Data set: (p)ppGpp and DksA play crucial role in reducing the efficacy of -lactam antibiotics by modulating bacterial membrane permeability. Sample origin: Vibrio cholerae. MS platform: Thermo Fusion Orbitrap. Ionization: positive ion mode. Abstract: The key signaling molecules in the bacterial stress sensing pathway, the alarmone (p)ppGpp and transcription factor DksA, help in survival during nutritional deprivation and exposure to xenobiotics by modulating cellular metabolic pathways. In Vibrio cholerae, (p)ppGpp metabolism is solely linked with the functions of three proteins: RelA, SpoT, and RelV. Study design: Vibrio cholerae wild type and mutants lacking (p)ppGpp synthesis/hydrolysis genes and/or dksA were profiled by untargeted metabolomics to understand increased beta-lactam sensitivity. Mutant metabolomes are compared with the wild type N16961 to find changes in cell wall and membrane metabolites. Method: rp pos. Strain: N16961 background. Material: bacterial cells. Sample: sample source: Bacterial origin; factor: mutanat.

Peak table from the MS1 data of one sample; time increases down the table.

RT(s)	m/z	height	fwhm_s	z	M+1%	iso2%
6	252.1887	3.8e3	19	-	-	-
8	165.0910	3.9e4	12	-	-	-
8	223.1602	5.7e3	16	-	-	-
10	236.2091	3.8e3	16	-	-	-
10	469.0990	3.4e3	11	-	-	-
10	90.0632	3.0e3	14	-	-	-
11	95.0493	3.7e3	11	-	-	-
13	278.2327	4.7e3	23	-	-	-
13	175.1482	4.4e3	23	-	-	-
13	243.1956	4.2e3	23	-	-	-
13	235.1905	3.3e3	18	-	-	-
15	257.2111	3.9e3	19	-	-	-
17	465.1276	4.0e3	12	-	-	-
17	236.1726	3.9e3	16	-	-	-
17	153.0539	3.5e3	12	-	-	-
17	195.1016	3.0e3	12	-	-	-
19	207.1591	3.7e3	25	-	-	-
19	112.0758	3.7e3	23	-	-	-
19	292.2201	3.6e3	16	-	-	-
20	237.1851	4.4e3	18	-	-	-
20	155.1342	3.9e3	16	-	-	-
20	138.0550	3.5e3	14	-	-	-
22	183.1014	9.6e3	23	-	-	-
22	158.1257	4.4e3	19	-	-	-
22	229.1435	4.2e3	14	-	-	-
22	394.3470	4.0e3	18	-	-	-
22	428.3819	4.0e3	11	-	-	-
22	97.0077	3.8e3	14	-	-	-
22	142.1308	2.7e3	12	-	-	-
24	81.0530	4.2e3	12	-	-	-
26	218.1832	3.7e3	12	-	-	-
26	617.1976	3.5e3	14	-	-	-
26	83.0493	3.5e3	12	-	-	-
26	175.1117	3.1e3	9	-	-	-
27	120.9807	2.7e4	16	-	-	-
27	152.0165	4.3e3	12	-	-	-
27	234.9518	3.2e3	11	-	-	-
29	141.0659	4.3e3	14	-	-	-
33	143.9969	3.7e4	7	-	-	-
33	177.0071	2.1e4	5	-	-	-
36	301.1411	4.0e4	7	-	-	-
36	185.1149	2.9e4	7	-	-	-
36	441.2977	2.8e4	9	-	-	-
36	225.1825	2.4e4	5	-	-	-
36	184.0581	1.3e4	9	-	-	-
36	193.1202	1.2e4	12	-	-	-
40	158.9220	3.7e4	7	-	-	-
42	207.0053	2.7e4	5	-	-	-
43	131.0339	3.7e4	5	-	-	-
43	360.0691	2.7e4	7	-	-	-
43	109.0285	2.0e4	7	-	-	-
45	207.0975	2.0e4	7	-	-	-
47	173.0421	4.0e4	5	-	-	-
47	257.0744	2.9e4	5	-	-	-
47	115.0373	2.5e4	7	-	-	-
47	427.0765	2.2e4	7	-	-	-
47	138.0550	2.1e4	7	-	-	-
47	114.0550	1.9e4	9	-	-	-
47	260.0531	1.2e4	9	-	-	-
47	146.0812	1.1e4	18	-	-	-
47	128.0707	7.2e3	44	-	-	-
49	70.0653	4.2e4	5	-	-	-
49	145.0496	4.1e4	11	-	-	-
49	186.0761	3.7e4	9	-	-	-
49	262.1034	3.4e4	9	-	-	-
49	127.0391	2.8e4	14	-	-	-
49	85.0286	2.6e4	12	-	-	-
49	163.0602	2.1e4	9	-	-	-
49	106.0500	1.7e4	14	-	-	-
49	88.0395	1.6e4	5	-	-	-
49	220.0816	1.5e4	9	-	-	-
49	97.0285	1.5e4	12	-	-	-
49	405.0096	1.5e4	16	-	-	-
49	191.1027	1.2e4	7	-	-	-
49	100.0758	9.7e3	14	-	-	-
49	206.1023	9.3e3	11	-	-	-
49	117.0547	8.5e3	19	-	-	-
50	543.1323	3.4e4	7	-	-	-
50	276.1191	3.3e4	7	-	-	-
50	173.0921	2.0e4	9	-	-	-
50	851.2640	1.8e4	5	-	-	-
50	206.0660	1.5e4	9	-	-	-
50	255.1453	1.3e4	11	-	-	-
50	129.1023	1.2e4	11	-	-	-
50	187.1078	1.0e4	11	-	-	-
50	307.1331	9.0e3	9	-	-	-
50	364.1352	7.9e3	14	-	-	-
50	239.2371	4.9e3	18	-	-	-
52	630.0710	3.9e4	16	1	24	-
52	194.1176	1.8e4	30	-	-	-
52	130.9652	1.2e4	19	-	-	-
52	129.0544	6.9e3	67	-	-	-
52	218.1023	6.9e3	12	-	-	-
56	178.9927	2.8e4	11	-	-	-
56	204.9924	1.8e4	11	-	-	-
56	582.0612	9.4e3	14	-	-	-
56	384.9674	6.8e3	7	-	-	-
56	153.0339	6.2e3	48	-	-	-
56	224.9248	5.4e3	7	-	-	-
58	306.9974	3.9e4	11	-	-	-
